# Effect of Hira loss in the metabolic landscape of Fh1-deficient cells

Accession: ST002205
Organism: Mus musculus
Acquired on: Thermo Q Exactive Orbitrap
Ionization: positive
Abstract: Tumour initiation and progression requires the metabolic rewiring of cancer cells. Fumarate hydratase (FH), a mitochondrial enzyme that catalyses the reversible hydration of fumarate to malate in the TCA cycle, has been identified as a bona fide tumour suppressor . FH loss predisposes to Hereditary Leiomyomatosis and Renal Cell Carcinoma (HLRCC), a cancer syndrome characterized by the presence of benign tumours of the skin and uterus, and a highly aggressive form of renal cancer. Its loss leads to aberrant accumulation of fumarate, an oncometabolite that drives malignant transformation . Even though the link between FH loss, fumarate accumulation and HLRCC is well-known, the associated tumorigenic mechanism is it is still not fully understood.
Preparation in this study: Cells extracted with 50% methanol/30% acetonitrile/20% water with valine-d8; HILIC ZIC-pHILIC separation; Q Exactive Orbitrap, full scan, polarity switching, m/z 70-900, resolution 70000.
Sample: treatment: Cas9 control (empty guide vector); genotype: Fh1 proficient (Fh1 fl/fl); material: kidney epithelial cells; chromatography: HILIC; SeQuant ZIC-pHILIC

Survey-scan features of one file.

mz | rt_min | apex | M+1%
111.055 | 6.76 | 4.8e5 | -
148.043 | 6.76 | 4.3e5 | -
151.096 | 6.76 | 4.1e5 | -
244.118 | 6.76 | 4.0e5 | -
190.117 | 6.76 | 3.9e5 | -
212.072 | 6.76 | 3.2e5 | -
140.011 | 6.76 | 3.2e5 | -
258.153 | 6.76 | 2.6e5 | -
313.175 | 6.78 | 7.8e5 | -
380.173 | 6.78 | 6.3e5 | -
288.143 | 6.78 | 5.6e5 | -
196.080 | 6.78 | 4.0e5 | -
232.117 | 6.78 | 3.5e5 | -
161.092 | 6.78 | 3.4e5 | -
218.102 | 6.78 | 3.2e5 | -
165.102 | 6.78 | 2.8e5 | -
212.127 | 6.78 | 2.7e5 | -
252.997 | 6.80 | 7.5e5 | -
656.251 | 6.80 | 7.5e5 | -
212.115 | 6.80 | 4.3e5 | -
370.233 | 6.80 | 3.5e5 | -
461.138 | 6.80 | 3.0e5 | -
156.077 | 6.80 | 2.3e5 | -
382.200 | 6.82 | 1.2e6 | 20
212.014 | 6.82 | 3.0e5 | -
91.054 | 6.82 | 2.4e5 | -
195.088 | 6.84 | 7.1e5 | -
261.159 | 6.84 | 3.6e5 | -
248.124 | 6.84 | 3.2e5 | -
421.198 | 6.84 | 3.0e5 | -
550.708 | 6.84 | 2.9e5 | -
386.145 | 6.86 | 4.0e5 | -
438.178 | 6.86 | 3.4e5 | -
240.142 | 6.86 | 3.2e5 | -
242.158 | 6.86 | 2.5e5 | -
147.044 | 6.88 | 2.6e6 | -
339.620 | 6.88 | 6.6e5 | -
236.073 | 6.88 | 6.4e5 | -
564.290 | 6.88 | 6.1e5 | -
148.042 | 6.88 | 4.0e5 | -
99.055 | 6.88 | 3.0e5 | -
420.212 | 6.88 | 2.3e5 | -
215.094 | 6.90 | 1.8e6 | 13
212.108 | 6.90 | 1.2e6 | -
391.284 | 6.90 | 4.9e5 | -
396.168 | 6.90 | 4.7e5 | -
336.147 | 6.90 | 4.1e5 | -
204.087 | 6.90 | 4.1e5 | -
193.133 | 6.90 | 4.1e5 | -
400.144 | 6.90 | 4.0e5 | -
505.220 | 6.90 | 4.0e5 | -
230.140 | 6.90 | 3.7e5 | -
758.219 | 6.90 | 2.8e5 | -
154.086 | 6.90 | 2.4e5 | -
252.048 | 6.90 | 2.3e5 | -
353.206 | 6.92 | 5.3e5 | -
203.052 | 6.92 | 5.3e5 | -
410.183 | 6.92 | 2.2e5 | -
212.103 | 6.94 | 2.4e6 | -
180.086 | 6.94 | 1.3e6 | -
148.097 | 6.94 | 2.7e5 | -
250.050 | 6.95 | 2.6e6 | 10
213.094 | 6.95 | 2.1e6 | -
275.103 | 6.95 | 5.9e5 | -
162.105 | 6.95 | 5.2e5 | -
127.039 | 6.95 | 3.0e5 | -
565.294 | 6.95 | 2.4e5 | -
212.081 | 6.97 | 1.2e6 | -
184.085 | 6.97 | 8.3e5 | -
162.119 | 6.97 | 6.2e5 | -
182.070 | 6.97 | 4.6e5 | -
280.121 | 6.97 | 4.3e5 | -
182.089 | 6.99 | 1.2e6 | -
235.080 | 6.99 | 1.1e6 | -
365.206 | 6.99 | 9.3e5 | 31
182.088 | 6.99 | 7.3e5 | -
401.247 | 6.99 | 6.9e5 | -
336.180 | 6.99 | 5.2e5 | -
212.075 | 6.99 | 5.1e5 | -
212.116 | 6.99 | 5.0e5 | -
506.205 | 6.99 | 4.0e5 | -
120.052 | 6.99 | 3.8e5 | -
217.107 | 6.99 | 3.4e5 | -
262.143 | 6.99 | 3.3e5 | -
292.035 | 6.99 | 2.5e5 | -
137.060 | 6.99 | 2.5e5 | -
182.094 | 6.99 | 2.4e5 | -
226.107 | 7.01 | 4.8e5 | -
297.159 | 7.01 | 4.5e5 | -
331.201 | 7.01 | 2.9e5 | -
134.081 | 7.01 | 2.4e5 | -
145.049 | 7.03 | 4.3e5 | -
163.110 | 7.03 | 3.4e5 | -
437.132 | 7.03 | 2.4e5 | -
88.076 | 7.05 | 1.1e6 | -
118.065 | 7.05 | 1.0e6 | -
158.154 | 7.05 | 6.8e5 | -
121.065 | 7.05 | 6.3e5 | -
142.086 | 7.05 | 5.8e5 | -
98.984 | 7.05 | 5.3e5 | -
302.070 | 7.05 | 4.2e5 | -
332.005 | 7.05 | 3.9e5 | -
363.154 | 7.05 | 3.5e5 | -
198.097 | 7.05 | 3.4e5 | -
85.028 | 7.05 | 3.1e5 | -
240.123 | 7.05 | 2.8e5 | -
210.113 | 7.05 | 2.5e5 | -
188.092 | 7.05 | 2.5e5 | -
212.109 | 7.07 | 1.2e6 | -
183.078 | 7.07 | 8.3e5 | -
141.066 | 7.07 | 3.9e5 | -
107.049 | 7.07 | 2.6e5 | -
223.107 | 7.09 | 2.5e6 | 14
228.123 | 7.09 | 8.5e5 | -
369.212 | 7.09 | 4.9e5 | -
91.054 | 7.09 | 4.2e5 | -
251.000 | 7.11 | 1.0e6 | -
384.221 | 7.11 | 6.0e5 | -
206.081 | 7.11 | 5.1e5 | -
164.070 | 7.11 | 3.9e5 | -
98.983 | 7.11 | 3.7e5 | -
161.092 | 7.11 | 3.6e5 | -
79.228 | 7.11 | 2.4e5 | -
200.172 | 7.11 | 2.3e5 | -
193.095 | 7.13 | 7.0e5 | -
204.063 | 7.13 | 3.2e5 | -
226.045 | 7.15 | 5.6e5 | -
239.138 | 7.17 | 1.7e6 | -
212.078 | 7.17 | 8.2e5 | -
212.121 | 7.17 | 3.0e5 | -
213.112 | 7.17 | 2.3e5 | -
209.069 | 7.17 | 2.3e5 | -
79.021 | 7.19 | 1.9e6 | -
160.133 | 7.19 | 1.7e6 | 6
422.183 | 7.19 | 4.8e5 | -
125.107 | 7.19 | 3.2e5 | -
178.122 | 7.22 | 7.3e5 | 8
180.102 | 7.22 | 2.7e5 | -
79.006 | 7.22 | 2.7e5 | -
150.058 | 7.24 | 4.0e5 | -
117.074 | 7.32 | 2.2e5 | -
98.984 | 7.34 | 3.0e5 | -
308.090 | 7.34 | 2.2e5 | -
144.102 | 7.36 | 1.1e6 | -
150.058 | 7.40 | 3.4e5 | -
131.047 | 7.48 | 6.2e5 | -
172.097 | 7.49 | 4.2e5 | -
150.058 | 7.49 | 3.8e5 | -
98.984 | 7.49 | 2.8e5 | -
79.021 | 7.51 | 2.6e6 | -
141.066 | 7.51 | 1.5e6 | -
166.086 | 7.51 | 1.0e6 | 6
88.076 | 7.51 | 9.7e5 | -
104.070 | 7.57 | 1.7e6 | -
723.050 | 7.57 | 2.9e5 | -
495.062 | 7.59 | 9.0e5 | -
200.113 | 7.59 | 4.3e5 | -
390.177 | 7.59 | 3.9e5 | -
395.047 | 7.61 | 5.8e5 | -
373.150 | 7.61 | 4.9e5 | -
445.053 | 7.61 | 4.2e5 | -
710.069 | 7.63 | 7.0e5 | -
147.065 | 7.63 | 6.5e5 | -
707.074 | 7.65 | 1.8e6 | 9
129.054 | 7.65 | 1.0e6 | -
609.055 | 7.65 | 6.5e5 | -
188.092 | 7.65 | 4.0e5 | -
497.059 | 7.67 | 2.4e6 | 8
285.046 | 7.67 | 1.2e6 | -
503.050 | 7.67 | 1.2e6 | -
442.059 | 7.67 | 1.0e6 | -
660.062 | 7.67 | 8.8e5 | -
658.065 | 7.67 | 8.7e5 | -
79.007 | 7.67 | 6.7e5 | -
718.057 | 7.67 | 6.4e5 | -
79.450 | 7.67 | 6.2e5 | -
656.068 | 7.67 | 5.0e5 | -
111.044 | 7.67 | 3.7e5 | -
184.090 | 7.67 | 3.0e5 | -
78.785 | 7.67 | 2.7e5 | -
554.056 | 7.69 | 1.3e6 | 53
165.076 | 7.69 | 8.8e5 | -
603.064 | 7.69 | 5.5e5 | -
389.056 | 7.69 | 4.6e5 | -
664.056 | 7.69 | 3.2e5 | -
289.040 | 7.69 | 2.9e5 | -
417.554 | 7.69 | 2.8e5 | -
452.044 | 7.69 | 2.2e5 | -
605.061 | 7.71 | 1.1e6 | 34
144.065 | 7.71 | 9.2e5 | -
179.040 | 7.71 | 8.2e5 | -
550.061 | 7.71 | 6.4e5 | -
505.047 | 7.71 | 4.3e5 | -
340.046 | 7.73 | 2.8e6 | -
552.059 | 7.73 | 1.5e6 | -
131.047 | 7.73 | 1.5e6 | -
393.050 | 7.73 | 1.2e6 | -
553.058 | 7.73 | 1.1e6 | -
391.053 | 7.73 | 1.1e6 | -
721.053 | 7.73 | 1.1e6 | -
